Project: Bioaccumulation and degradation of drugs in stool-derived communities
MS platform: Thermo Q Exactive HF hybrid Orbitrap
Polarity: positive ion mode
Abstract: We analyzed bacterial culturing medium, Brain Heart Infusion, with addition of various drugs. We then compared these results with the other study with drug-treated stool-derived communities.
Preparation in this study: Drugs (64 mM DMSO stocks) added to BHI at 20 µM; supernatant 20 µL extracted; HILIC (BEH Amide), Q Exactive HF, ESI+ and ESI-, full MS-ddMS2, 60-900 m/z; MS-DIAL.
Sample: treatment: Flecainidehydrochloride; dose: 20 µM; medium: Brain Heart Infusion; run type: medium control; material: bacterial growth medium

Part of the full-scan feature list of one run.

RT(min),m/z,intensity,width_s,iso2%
1.67,286.0121,3.7e5,4,-
1.67,147.1129,3.5e5,6,-
1.68,159.0278,4.2e6,3,-
1.68,125.0711,3.7e6,7,-
1.68,84.0812,3.4e6,10,-
1.68,111.0556,3.3e6,15,-
1.68,155.0816,2.9e6,6,-
1.68,213.1234,1.5e6,11,-
1.68,128.0820,1.3e6,4,-
1.68,217.1184,1.2e6,5,-
1.68,119.0354,8.2e5,3,-
1.68,267.1703,6.9e5,8,-
1.68,281.0332,5.5e5,4,-
1.68,253.1548,5.4e5,6,-
1.68,189.1135,5.0e5,8,-
1.68,260.1857,5.0e5,3,-
1.68,355.1184,4.8e5,3,-
1.68,381.0492,3.9e5,3,-
1.68,233.0922,3.6e5,4,-
1.68,247.0748,3.5e5,5,-
1.68,273.0844,4.1e6,3,-
1.68,138.0429,2.9e6,4,-
1.68,113.0348,2.2e6,4,-
1.68,192.1595,1.5e6,4,-
1.68,345.0017,1.4e6,4,-
1.68,295.0663,1.2e6,3,-
1.68,236.9706,1.2e6,4,-
1.68,211.1441,1.2e6,12,-
1.68,175.0017,1.1e6,3,-
1.68,225.1598,1.0e6,5,-
1.68,264.1378,1.0e6,4,-
1.68,179.1179,1.0e6,11,-
1.68,245.0769,9.0e5,4,-
1.68,170.0925,7.3e5,4,-
1.68,340.0228,7.0e5,4,-
1.68,216.1018,6.2e5,4,-
1.68,322.1260,5.1e5,2,-
1.68,257.1496,4.9e5,25,-
1.68,221.1285,4.5e5,6,-
1.68,435.0347,4.2e5,3,-
1.68,194.0813,3.6e5,13,-
1.68,299.1241,3.3e5,3,-
1.68,149.0234,3.2e5,52,-
1.69,102.1029,2.8e6,5,-
1.69,182.1038,1.5e6,3,-
1.69,96.0448,4.4e5,14,-
1.69,195.0989,3.3e5,3,-
1.70,486.1763,8.6e5,3,-
1.70,259.0791,8.5e5,3,-
1.70,282.1547,8.0e5,2,-
1.70,277.9972,8.0e5,3,-
1.70,237.0968,6.8e5,3,-
1.70,566.0933,5.8e5,2,-
1.70,346.1874,5.1e5,4,-
1.70,297.1456,5.1e5,2,-
1.70,115.0500,3.5e5,2,-
1.70,110.0203,3.4e6,19,-
1.70,120.0558,2.8e6,4,-
1.70,144.0808,1.9e6,3,-
1.70,161.1075,8.6e5,2,-
1.70,210.1350,4.7e5,3,-
1.70,95.0495,4.5e5,4,-
1.70,113.0711,4.4e5,4,-
1.70,133.0609,4.3e5,2,-
1.70,186.1489,4.0e5,6,-
1.70,152.0707,3.8e5,4,-
1.70,178.0728,3.5e5,3,-
1.70,119.0687,3.2e5,15,-
1.70,101.0343,3.2e5,3,-
1.71,146.0713,3.2e6,4,-
1.71,278.1136,2.7e6,5,-
1.71,284.1395,2.2e6,6,-
1.71,363.0498,2.2e6,5,-
1.71,118.1229,1.8e6,6,-
1.71,254.1234,1.8e6,4,-
1.71,269.3378,9.5e5,3,-
1.71,266.8789,9.2e5,4,-
1.71,302.1137,7.9e5,4,-
1.71,185.1285,6.0e5,5,-
1.71,283.2016,3.8e5,3,-
1.71,358.1234,3.6e5,2,-
1.71,134.0713,3.6e5,5,-
1.72,67.0264,3.9e6,5,-
1.72,458.0621,1.0e6,3,-
1.72,102.0916,9.2e5,11,-
1.72,467.1999,8.9e5,4,-
1.72,67.2761,6.8e5,4,-
1.72,163.0866,6.7e5,4,-
1.72,222.0851,5.1e5,4,-
1.72,145.0609,4.9e5,3,-
1.72,261.0874,4.0e5,3,-
1.72,128.1072,3.2e6,5,-
1.72,589.1202,1.3e6,4,-
1.72,136.0757,1.3e6,4,-
1.72,350.1559,9.0e5,4,-
1.72,319.1620,9.0e5,2,-
1.72,274.2742,6.2e5,8,-
1.73,144.1132,9.2e5,2,-
1.73,67.2772,4.7e5,4,-
1.73,89.0601,4.4e5,45,-
1.73,242.1178,4.2e5,2,-
1.74,160.1081,2.1e6,4,-
1.74,213.0869,1.3e6,4,-
1.74,313.1620,1.1e6,3,-
1.74,201.0871,1.1e6,4,-
1.74,113.7249,8.6e5,3,-
1.74,195.1606,8.5e5,4,-
1.74,124.0759,7.7e5,4,-
1.74,309.2287,6.7e5,2,-
1.74,125.1075,4.1e5,12,-
1.74,116.1436,2.6e6,18,-
1.74,522.1032,2.0e6,4,-
1.74,100.1124,1.9e6,6,-
1.74,268.1825,1.8e6,6,-
1.74,229.0973,1.2e6,6,-
1.74,113.7261,1.2e6,3,-
1.74,103.1314,1.1e6,16,-
1.74,245.1284,1.0e6,5,-
1.74,268.1306,9.5e5,5,-
1.74,296.0328,7.9e5,6,-
1.75,368.0289,2.6e6,5,-
1.75,186.1238,6.1e5,4,-
1.75,100.0872,4.4e5,4,-
1.76,435.0822,2.0e6,3,-
1.76,230.1441,3.2e6,4,-
1.76,440.1087,1.2e6,2,-
1.76,269.1862,7.5e5,5,-
1.77,136.0482,1.3e6,3,-
1.77,255.0175,1.1e6,3,-
1.77,127.0868,1.0e6,4,-
1.77,120.0655,6.3e5,2,-
1.78,104.1004,3.7e6,2,-
1.78,98.5124,2.5e6,17,-
1.78,183.9889,8.8e5,9,-
1.78,313.1434,6.4e5,8,-
1.78,156.1384,6.0e5,4,-
1.78,180.1019,4.6e5,4,-
1.78,215.0880,4.0e5,4,-
1.78,158.0271,1.5e6,14,-
1.78,292.1292,9.4e5,3,-
1.79,102.0916,3.1e6,4,-
1.79,106.0689,2.8e6,3,-
1.79,89.0424,4.3e6,3,-
1.79,261.1446,1.2e6,10,-
1.79,141.0006,9.8e5,33,-
1.79,85.0846,6.5e5,6,-
1.80,247.1190,6.9e5,3,-
1.80,181.9883,6.6e5,8,-
1.81,312.1918,2.5e6,4,-
1.81,60.0814,2.0e6,4,-
1.81,188.1282,4.3e6,6,-
1.81,81.0340,2.9e6,3,-
1.81,103.8083,1.3e6,5,-
1.81,104.4075,1.2e6,4,-
1.81,89.5072,8.7e5,10,-
1.81,97.9691,7.4e5,6,-
1.82,207.2069,3.8e6,2,-
1.82,427.2552,4.8e5,4,-
1.83,125.0905,9.4e5,12,-
1.83,105.1133,3.5e6,5,-
1.83,112.0871,1.2e6,4,-
1.83,123.0555,4.7e5,8,-
1.84,85.0764,3.2e6,2,-
1.84,187.0866,8.0e5,2,-
1.84,273.1446,7.4e5,4,-
1.85,72.0813,4.2e6,4,-
1.85,190.1075,2.4e6,3,-
1.85,251.1755,1.6e6,4,-
1.85,156.1020,1.1e6,3,-
1.85,247.1289,3.3e5,3,-
1.85,214.1186,2.3e6,3,-
1.85,285.1599,1.4e6,3,-
1.85,328.9156,6.6e5,6,-
1.85,147.1129,6.0e5,10,-
1.85,311.1061,5.9e5,2,-
1.85,164.0820,4.6e5,3,-
1.85,247.1443,4.2e5,2,-
1.85,254.1863,4.1e5,2,-
1.86,230.1024,4.6e6,4,-
1.86,747.3715,2.8e6,5,-
1.86,186.0761,2.4e6,4,-
1.86,180.1019,1.9e6,3,-
1.86,208.1809,1.2e6,3,-
1.86,390.1762,8.7e5,3,-
1.86,195.1129,6.8e5,7,-
1.86,243.1452,5.7e5,4,-
1.86,170.0925,5.1e5,2,-
1.86,212.1031,4.8e5,8,-
1.86,248.1128,4.1e5,3,-
1.86,485.3085,4.1e5,2,-
1.86,246.1449,4.0e5,2,-
1.86,477.2824,3.3e5,3,-
1.87,158.0925,1.8e6,3,-
1.87,272.1284,7.9e5,2,-
1.87,487.2764,6.7e5,4,-
1.87,198.1127,5.7e5,4,-
1.87,270.1894,5.7e5,6,-
1.87,154.1056,5.2e5,4,-
1.87,510.2922,4.5e5,4,-
1.87,129.0660,4.5e5,8,-
